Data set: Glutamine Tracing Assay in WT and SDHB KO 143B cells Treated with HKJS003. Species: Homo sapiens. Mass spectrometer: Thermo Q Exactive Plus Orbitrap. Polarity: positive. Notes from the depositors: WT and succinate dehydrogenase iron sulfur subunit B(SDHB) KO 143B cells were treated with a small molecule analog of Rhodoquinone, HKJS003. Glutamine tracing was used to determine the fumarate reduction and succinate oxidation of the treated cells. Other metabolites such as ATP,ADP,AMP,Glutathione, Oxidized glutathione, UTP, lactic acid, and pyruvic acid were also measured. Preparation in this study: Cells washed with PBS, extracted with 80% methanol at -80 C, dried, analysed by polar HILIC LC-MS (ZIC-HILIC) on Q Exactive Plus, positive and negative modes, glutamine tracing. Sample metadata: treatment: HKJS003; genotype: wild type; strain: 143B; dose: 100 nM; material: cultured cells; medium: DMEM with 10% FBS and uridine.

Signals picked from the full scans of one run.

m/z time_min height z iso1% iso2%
128.144 0.10 2.2e5 - - -
126.128 0.10 1.8e5 - - -
109.102 0.10 1.1e5 - - -
81.070 0.10 9.1e4 - - -
121.101 0.10 3.9e4 - - -
112.112 0.12 1.1e5 - - -
166.159 0.12 3.4e4 - - -
168.175 0.12 3.3e4 - - -
135.117 0.12 3.3e4 - - -
364.342 0.12 2.8e4 - - -
199.176 0.12 1.5e4 - - -
164.144 0.15 3.1e4 - - -
196.170 0.15 2.4e4 - - -
117.066 0.15 2.1e4 - - -
176.144 0.17 2.2e4 - - -
577.469 0.20 2.4e4 - - -
169.097 0.20 2.1e4 - - -
183.186 0.27 3.0e4 - - -
156.113 0.27 2.3e4 - - -
205.086 0.27 2.0e4 - - -
168.077 0.27 1.8e4 - - -
105.070 0.27 1.8e4 - - -
180.067 0.29 2.4e4 - - -
130.207 0.29 1.6e4 - - -
373.121 0.32 2.3e4 - - -
160.076 0.32 1.9e4 - - -
138.055 0.34 2.6e4 - - -
230.175 0.34 2.2e4 - - -
202.108 0.34 2.0e4 - - -
183.102 0.34 1.9e4 - - -
208.133 0.37 2.3e4 - - -
147.055 0.39 3.2e4 - - -
185.129 0.39 3.2e4 - - -
130.168 0.39 3.1e4 - - -
166.098 0.39 2.4e4 - - -
153.066 0.39 2.3e4 - - -
155.082 0.39 1.9e4 - - -
107.086 0.42 2.1e4 - - -
240.171 0.42 2.1e4 - - -
118.083 0.44 4.6e4 - - -
130.148 0.44 4.3e4 - - -
137.082 0.44 2.4e4 - - -
790.588 0.44 2.3e4 - - -
163.098 0.44 1.9e4 - - -
117.066 0.46 2.4e4 - - -
314.325 0.46 2.3e4 - - -
153.139 0.46 2.0e4 - - -
150.103 0.46 1.9e4 - - -
176.107 0.46 1.9e4 - - -
133.100 0.46 1.6e4 - - -
154.990 0.49 6.1e4 - - -
304.176 0.49 2.5e4 - - -
680.480 0.49 2.5e4 - - -
364.342 0.49 2.2e4 - - -
89.055 0.49 2.2e4 - - -
394.239 0.49 1.9e4 - - -
134.118 0.49 1.7e4 - - -
130.154 0.51 9.5e4 - - -
114.055 0.51 2.8e4 - - -
180.138 0.51 2.6e4 - - -
148.994 0.51 2.1e4 - - -
186.185 0.51 2.0e4 - - -
408.369 0.51 1.9e4 - - -
220.133 0.54 4.3e4 - - -
164.120 0.54 3.2e4 - - -
135.081 0.54 2.4e4 - - -
600.468 0.54 2.3e4 - - -
212.165 0.54 2.1e4 - - -
170.129 0.54 2.0e4 - - -
97.065 0.54 1.9e4 - - -
100.113 0.56 3.3e5 - - -
198.149 0.56 2.5e4 - - -
203.184 0.56 2.3e4 - - -
230.175 0.56 2.3e4 - - -
586.466 0.56 2.1e4 - - -
279.101 0.59 2.3e4 - - -
211.133 0.61 2.0e4 - - -
202.144 0.61 2.0e4 - - -
121.088 0.61 1.9e4 - - -
168.102 0.63 2.4e4 - - -
96.064 0.63 2.3e4 - - -
108.056 0.63 2.1e4 - - -
170.093 0.63 1.9e4 - - -
104.107 0.66 4.3e5 - - -
118.082 0.66 4.8e4 - - -
156.077 0.66 2.8e4 - - -
200.165 0.66 2.3e4 - - -
458.348 0.66 2.3e4 - - -
79.022 0.66 2.0e4 - - -
494.566 0.66 1.8e4 - - -
130.154 0.68 1.1e5 - - -
248.237 0.68 2.6e4 - - -
193.122 0.68 1.8e4 - - -
272.258 0.71 2.9e4 - - -
235.180 0.71 2.7e4 - - -
107.086 0.71 2.4e4 - - -
180.130 0.71 2.3e4 - - -
155.107 0.71 2.1e4 - - -
400.255 0.71 1.9e4 - - -
160.076 0.71 1.8e4 - - -
228.123 0.73 3.3e4 - - -
182.118 0.73 3.0e4 - - -
139.075 0.73 2.2e4 - - -
207.059 0.73 1.9e4 - - -
168.113 0.73 1.8e4 - - -
459.326 0.76 2.2e4 - - -
144.066 0.76 1.9e4 - - -
130.154 0.78 1.3e5 - - -
406.263 0.78 4.0e4 - - -
188.129 0.78 2.5e4 - - -
369.384 0.78 2.5e4 - - -
237.185 0.78 2.4e4 - - -
97.065 0.78 2.4e4 - - -
100.113 0.81 3.0e5 - - -
175.131 0.81 2.5e4 - - -
226.180 0.81 2.2e4 - - -
178.159 0.81 1.8e4 - - -
373.121 0.83 2.8e4 - - -
405.200 0.83 2.3e4 - - -
398.174 0.83 2.3e4 - - -
130.144 0.85 4.5e4 - - -
185.117 0.85 2.3e4 - - -
168.077 0.85 2.1e4 - - -
394.239 0.85 2.0e4 - - -
130.180 0.85 1.8e4 - - -
235.181 0.88 2.4e4 - - -
149.082 0.88 2.3e4 - - -
122.085 0.88 2.2e4 - - -
203.184 0.88 2.1e4 - - -
100.113 0.90 3.3e5 - - -
118.091 0.90 4.1e4 - - -
204.087 0.90 2.4e4 - - -
193.095 0.90 2.0e4 - - -
237.164 0.90 1.9e4 - - -
130.172 0.93 4.1e4 - - -
154.134 0.93 2.8e4 - - -
124.041 0.93 2.7e4 - - -
156.113 0.93 2.1e4 - - -
392.288 0.93 2.0e4 - - -
171.186 0.95 2.3e4 - - -
78.956 0.95 1.8e4 - - -
213.094 0.95 1.7e4 - - -
95.061 0.98 3.2e5 - - -
118.091 0.98 4.1e4 - - -
687.202 0.98 2.9e4 - - -
130.111 0.98 2.8e4 - - -
89.055 0.98 2.8e4 - - -
123.117 0.98 2.1e4 - - -
101.060 0.98 2.1e4 - - -
703.540 0.98 1.8e4 - - -
130.167 1.00 4.7e4 - - -
586.466 1.00 2.4e4 - - -
761.220 1.00 2.3e4 - - -
161.096 1.02 2.9e4 - - -
305.269 1.02 2.8e4 - - -
184.133 1.02 2.2e4 - - -
272.258 1.02 1.9e4 - - -
131.165 1.05 1.1e5 - - -
572.450 1.05 3.0e4 - - -
167.082 1.05 2.9e4 - - -
148.994 1.05 2.7e4 - - -
180.067 1.05 2.5e4 - - -
200.128 1.05 2.3e4 - - -
143.040 1.05 1.9e4 - - -
130.166 1.07 8.4e4 - - -
385.178 1.07 3.8e4 - - -
200.201 1.07 3.0e4 - - -
126.078 1.07 2.7e4 - - -
153.066 1.07 2.3e4 - - -
214.099 1.07 2.3e4 - - -
166.098 1.07 2.1e4 - - -
130.163 1.10 1.5e5 - - -
401.247 1.10 1.8e4 - - -
167.154 1.12 2.0e5 - - -
130.155 1.12 1.3e5 - - -
131.156 1.12 9.3e4 - - -
118.092 1.12 3.8e4 - - -
78.956 1.12 2.9e4 - - -
127.123 1.12 2.8e4 - - -
153.139 1.12 2.8e4 - - -
494.566 1.12 2.6e4 - - -
185.117 1.12 2.4e4 - - -
155.107 1.12 2.1e4 - - -
398.265 1.12 2.0e4 - - -
234.222 1.12 1.8e4 - - -
75.100 1.15 3.7e5 - - -
130.154 1.15 1.6e5 - - -
130.174 1.15 4.1e4 - - -
172.146 1.15 3.1e4 - - -
130.207 1.15 3.0e4 - - -
107.071 1.15 2.8e4 - - -
138.055 1.15 2.6e4 - - -
88.074 1.15 2.5e4 - - -
178.115 1.15 2.3e4 - - -
112.095 1.15 1.9e4 - - -
84.056 1.17 2.4e4 - - -
248.237 1.17 2.3e4 - - -
121.102 1.17 2.2e4 - - -
380.223 1.17 2.0e4 - - -
74.100 1.20 4.0e4 - - -
205.137 1.20 2.8e4 - - -
137.059 1.20 2.6e4 - - -
569.500 1.20 2.3e4 - - -
160.097 1.20 2.2e4 - - -
611.185 1.20 2.0e4 - - -
170.129 1.20 1.9e4 - - -
256.263 1.20 1.7e4 - - -
130.169 1.22 6.5e4 - - -
130.179 1.22 3.1e4 - - -
132.081 1.22 2.9e4 - - -
100.040 1.22 2.9e4 - - -
680.480 1.22 2.8e4 - - -
709.515 1.22 2.8e4 - - -
214.253 1.22 2.4e4 - - -
197.129 1.22 2.2e4 - - -
158.137 1.22 2.1e4 - - -
168.077 1.22 2.1e4 - - -
140.118 1.22 1.9e4 - - -
378.358 1.22 1.8e4 - - -
761.221 1.22 1.8e4 - - -
644.494 1.22 1.6e4 - - -
130.123 1.24 6.9e4 - - -
163.075 1.24 3.6e4 - - -
181.134 1.24 3.0e4 - - -
188.129 1.24 2.8e4 - - -
96.064 1.24 2.3e4 - - -
225.173 1.24 1.9e4 - - -
124.112 1.24 1.8e4 - - -
121.088 1.27 2.6e4 - - -
369.384 1.27 2.5e4 - - -
130.139 1.27 2.4e4 - - -
220.206 1.27 2.4e4 - - -
180.138 1.27 2.3e4 - - -
291.253 1.27 2.3e4 - - -
118.083 1.29 3.9e4 - - -
222.112 1.29 3.2e4 - - -
134.071 1.29 2.4e4 - - -
171.157 1.29 2.2e4 - - -
452.395 1.29 1.9e4 - - -
198.185 1.32 3.1e4 - - -
123.092 1.32 2.9e4 - - -
155.082 1.32 2.6e4 - - -
119.049 1.32 2.1e4 - - -
496.421 1.34 2.6e4 - - -
207.070 1.34 2.6e4 - - -
200.237 1.34 2.1e4 - - -
476.324 1.34 2.0e4 - - -
214.180 1.34 1.8e4 - - -
398.174 1.37 3.1e4 - - -
194.154 1.37 2.5e4 - - -
167.154 1.39 1.9e5 - - -
105.045 1.39 9.7e4 - - -
130.170 1.39 3.3e4 - - -
417.377 1.39 2.7e4 - - -
198.149 1.39 2.6e4 - - -
285.181 1.39 2.5e4 - - -
134.118 1.39 2.2e4 - - -
235.181 1.39 2.1e4 - - -
154.990 1.41 1.7e5 - - -
237.185 1.41 2.9e4 - - -
114.055 1.41 2.8e4 - - -
405.200 1.41 2.7e4 - - -
117.066 1.41 2.3e4 - - -
170.129 1.41 2.3e4 - - -
272.258 1.41 2.2e4 - - -
200.201 1.41 2.0e4 - - -
235.080 1.44 3.1e4 - - -
164.120 1.44 3.0e4 - - -
213.123 1.44 2.9e4 - - -
458.348 1.44 2.7e4 - - -
790.588 1.44 2.6e4 - - -
192.122 1.44 2.5e4 - - -
180.129 1.44 2.5e4 - - -
168.113 1.44 2.0e4 - - -
178.159 1.44 1.8e4 - - -
459.326 1.44 1.7e4 - - -
118.082 1.46 4.7e4 - - -
220.170 1.46 3.5e4 - - -
133.080 1.46 2.9e4 - - -
306.300 1.46 2.5e4 - - -
107.086 1.46 2.2e4 - - -
113.060 1.49 3.2e4 - - -
205.086 1.49 2.6e4 - - -
539.393 1.49 2.1e4 - - -
187.108 1.49 2.0e4 - - -
272.222 1.49 1.9e4 - - -
139.076 1.49 1.8e4 - - -
120.102 1.51 3.9e4 - - -
196.133 1.51 3.8e4 - - -
169.097 1.51 2.8e4 - - -
182.118 1.51 2.5e4 - - -
124.112 1.54 1.8e4 - - -
124.041 1.56 2.5e4 - - -
258.206 1.56 2.5e4 - - -
121.102 1.56 2.2e4 - - -
158.161 1.56 2.1e4 - - -
160.097 1.58 2.8e4 - - -
241.216 1.58 2.4e4 - - -
204.087 1.58 2.4e4 - - -
279.101 1.58 1.9e4 - - -
158.986 1.61 3.6e4 - - -
139.988 1.61 2.9e4 - - -
167.082 1.61 2.1e4 - - -
106.087 1.63 2.8e4 - - -
214.180 1.63 2.5e4 - - -
212.033 1.63 2.2e4 - - -
118.092 1.63 1.9e4 - - -
153.077 1.63 1.9e4 - - -
119.049 1.66 2.6e4 - - -
225.173 1.66 2.3e4 - - -
564.360 1.66 2.1e4 - - -
112.095 1.66 1.9e4 - - -
149.060 1.68 3.0e4 - - -
147.055 1.68 2.8e4 - - -
520.333 1.68 2.8e4 - - -
122.085 1.68 2.3e4 - - -
202.144 1.68 2.2e4 - - -
206.154 1.71 1.2e5 - - -
130.144 1.71 2.6e4 - - -
172.976 1.71 2.3e4 - - -
130.050 1.71 2.3e4 - - -
74.092 1.71 2.1e4 - - -
168.113 1.71 2.0e4 - - -
137.108 1.71 1.9e4 - - -
78.956 1.73 2.4e4 - - -
412.190 1.73 2.4e4 - - -
214.253 1.73 2.3e4 - - -
108.057 1.73 1.6e4 - - -
101.060 1.76 2.8e4 - - -
154.134 1.76 2.3e4 - - -
394.239 1.76 2.1e4 - - -
122.081 1.76 1.7e4 - - -
237.196 1.78 2.6e5 - - -
89.108 1.78 3.1e4 - - -
259.190 1.78 2.5e4 - - -
227.201 1.78 2.2e4 - - -
141.051 1.78 1.9e4 - - -
182.190 1.80 4.2e4 - - -
115.095 1.80 2.5e4 - - -
269.248 1.80 2.0e4 - - -
121.040 1.83 2.6e4 - - -
178.115 1.83 2.6e4 - - -
141.066 1.83 2.4e4 - - -
792.576 1.88 3.4e5 1 39 -
313.274 1.88 2.4e5 - - -
866.590 1.88 2.3e5 - - -
840.573 1.88 2.3e5 1 44 -
311.258 1.88 2.1e5 - - -
884.544 1.88 1.7e5 1 81 -
764.546 1.88 9.7e4 - - -
387.290 1.88 9.1e4 - - -
361.274 1.88 8.5e4 - - -
821.533 1.88 6.5e4 - - -
363.290 1.88 6.0e4 - - -
864.575 1.88 5.4e4 - - -
325.274 1.88 5.1e4 - - -
341.305 1.88 4.8e4 - - -
133.064 1.88 3.1e4 - - -
577.520 1.90 2.3e5 1 40 -
488.356 1.90 2.1e5 - - -
836.544 1.90 1.9e5 1 63 -
812.544 1.90 1.7e5 1 52 -
337.274 1.90 1.6e5 - - -
489.358 1.90 1.5e5 - - -
887.564 1.90 1.4e5 1 58 -
814.559 1.90 1.2e5 - - -
605.551 1.90 1.1e5 - - -
810.529 1.90 8.0e4 - - -
790.565 1.93 4.0e5 - - -
902.575 1.93 3.7e5 1 43 -
788.545 1.93 3.0e5 1 47 63
625.519 1.93 2.8e5 1 51 -
762.529 1.93 2.4e5 1 60 59
492.324 1.93 2.4e5 1 28 -
408.368 1.93 2.2e5 - - -
603.535 1.93 2.0e5 1 41 -
364.342 1.93 1.9e5 - - -
420.293 1.93 1.8e5 - - -
475.297 1.93 1.5e5 - - -
488.326 1.93 1.4e5 - - -
452.395 1.93 1.2e5 - - -
775.548 1.93 1.1e5 - - -
416.268 1.93 1.0e5 - - -
876.559 1.93 9.4e4 - - -
760.514 1.93 8.5e4 - - -
599.504 1.93 8.3e4 - - -
532.351 1.93 6.5e4 - - -
748.527 1.95 4.5e5 1 54 -
84.509 1.95 2.5e5 - - -
880.587 1.95 2.0e5 1 48 -
531.408 1.95 1.8e5 - - -
776.556 1.95 1.8e5 1 62 -
468.390 1.95 1.6e5 - - -
460.294 1.95 1.6e5 - - -
722.511 1.95 1.4e5 1 50 -
504.321 1.95 1.4e5 - - -
774.543 1.95 1.3e5 - - -
538.520 1.95 1.3e5 1 54 -
380.337 1.95 1.3e5 - - -
512.416 1.95 1.3e5 - - -
